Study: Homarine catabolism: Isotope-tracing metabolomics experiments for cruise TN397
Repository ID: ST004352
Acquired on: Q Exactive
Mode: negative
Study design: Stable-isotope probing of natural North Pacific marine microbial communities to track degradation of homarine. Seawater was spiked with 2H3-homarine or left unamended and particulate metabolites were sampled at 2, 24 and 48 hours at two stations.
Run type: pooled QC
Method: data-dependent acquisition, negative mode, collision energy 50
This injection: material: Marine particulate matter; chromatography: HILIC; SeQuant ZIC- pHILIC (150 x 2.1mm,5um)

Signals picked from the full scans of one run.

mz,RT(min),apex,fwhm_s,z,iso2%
133.0509,18.71,1.1e5,1,-,-
107.0239,18.71,1.1e5,2,-,-
121.0508,18.71,1.1e5,2,-,-
130.0400,18.71,1.1e5,2,-,-
66.0085,18.71,1.1e5,1,-,-
150.0664,18.71,9.1e4,2,-,-
108.0192,18.71,8.7e4,1,-,-
111.0189,18.71,8.6e4,4,-,-
157.0511,18.71,8.3e4,3,-,-
65.9973,18.71,7.5e4,3,-,-
138.9312,18.75,1.1e5,9,-,-
122.0348,18.75,9.0e4,1,-,-
158.9245,18.77,4.1e5,10,-,-
122.0348,18.77,8.7e4,1,-,-
131.0354,18.77,7.9e4,5,-,-
78.9578,18.78,1.3e5,11,-,-
115.0753,18.79,2.0e5,11,-,-
76.9868,18.79,1.9e5,2,-,-
116.9274,18.79,1.5e5,80,-,-
61.0010,18.79,1.8e5,3,-,-
61.0173,18.79,1.7e5,3,-,-
95.9790,18.79,9.0e4,185,-,-
61.0166,18.80,2.9e5,2,-,-
145.0510,18.80,1.4e5,2,-,-
163.0617,18.80,8.0e4,2,-,-
122.0349,18.82,1.7e5,1,-,-
130.0400,18.82,1.3e5,1,-,-
107.0433,18.82,1.3e5,1,-,-
121.0508,18.82,1.3e5,1,-,-
131.0353,18.82,1.1e5,1,-,-
66.0084,18.82,9.3e4,1,-,-
114.0186,18.82,8.8e4,5,-,-
111.0189,18.82,7.8e4,3,-,-
75.0075,18.83,1.5e5,4,-,-
91.0289,18.83,2.8e5,1,-,-
91.0289,18.86,2.8e5,1,-,-
80.9640,18.86,2.3e5,2,-,-
74.0235,18.86,1.7e5,157,1,-
133.9841,18.86,1.4e5,18,-,-
112.9981,18.86,7.6e4,56,-,-
122.0348,18.87,1.3e5,2,-,-
74.0235,18.91,1.8e5,203,-,-
76.9868,18.92,1.4e5,1,-,-
110.0348,18.92,1.4e5,8,-,-
61.0173,18.92,1.9e5,2,-,-
134.8936,18.93,2.9e5,2,-,-
136.9391,18.93,2.5e5,1,-,-
80.9156,18.93,2.1e5,1,-,-
98.9547,18.93,1.8e5,1,-,-
78.9177,18.93,1.1e5,1,-,-
61.0012,18.94,1.3e5,3,-,-
99.0188,18.94,1.3e5,58,-,-
91.0290,18.95,4.6e5,9,-,-
65.0133,18.95,3.2e5,5,-,-
92.0242,18.95,3.1e5,2,-,-
82.0399,18.95,3.0e5,37,-,-
82.0286,18.95,2.4e5,8,-,-
81.0446,18.95,1.9e5,10,-,-
76.9868,18.95,1.9e5,1,-,-
86.0235,18.95,1.8e5,36,-,-
122.0349,18.95,1.6e5,2,-,-
134.0349,18.95,1.6e5,2,-,-
95.0239,18.95,1.5e5,10,-,-
107.0239,18.95,1.5e5,2,-,-
98.0236,18.95,1.4e5,51,-,-
124.0505,18.95,1.4e5,11,-,-
61.1149,18.95,1.4e5,3,-,-
123.0553,18.95,1.3e5,11,-,-
66.0085,18.95,1.1e5,2,-,-
150.0664,18.95,9.3e4,2,-,-
108.0192,18.95,8.9e4,2,-,-
65.9973,18.95,8.1e4,2,-,-
69.0082,18.95,7.5e4,2,-,-
125.0346,18.95,7.3e4,7,-,-
111.0189,18.95,7.2e4,6,-,-
107.0352,18.95,4.9e5,2,1,-
61.0166,18.95,3.0e5,1,-,-
132.0557,18.95,2.6e5,2,1,-
145.0511,18.95,1.7e5,2,-,-
105.0447,18.95,1.6e5,2,-,-
120.0556,18.95,1.5e5,2,-,-
148.0507,18.95,1.5e5,2,1,-
93.0082,18.95,1.3e5,2,-,-
90.0086,18.95,1.3e5,2,-,-
131.0353,18.95,1.3e5,2,-,-
163.0617,18.95,1.2e5,2,-,-
121.0509,18.95,1.1e5,2,-,-
118.0400,18.95,1.1e5,2,-,-
133.0509,18.95,9.9e4,2,-,-
157.0511,18.95,8.8e4,2,-,-
121.0397,18.95,7.5e4,2,-,-
98.9657,18.96,4.0e5,10,-,-
134.8936,18.96,1.1e5,1,-,-
121.0284,18.96,1.1e5,17,-,-
136.9391,18.96,1.1e5,1,-,-
98.9547,18.96,7.6e4,1,-,-
80.9640,18.97,2.6e5,15,-,-
84.0079,18.97,9.1e4,168,-,-
89.0232,18.97,8.7e4,219,-,-
135.9441,18.97,1.7e5,214,-,-
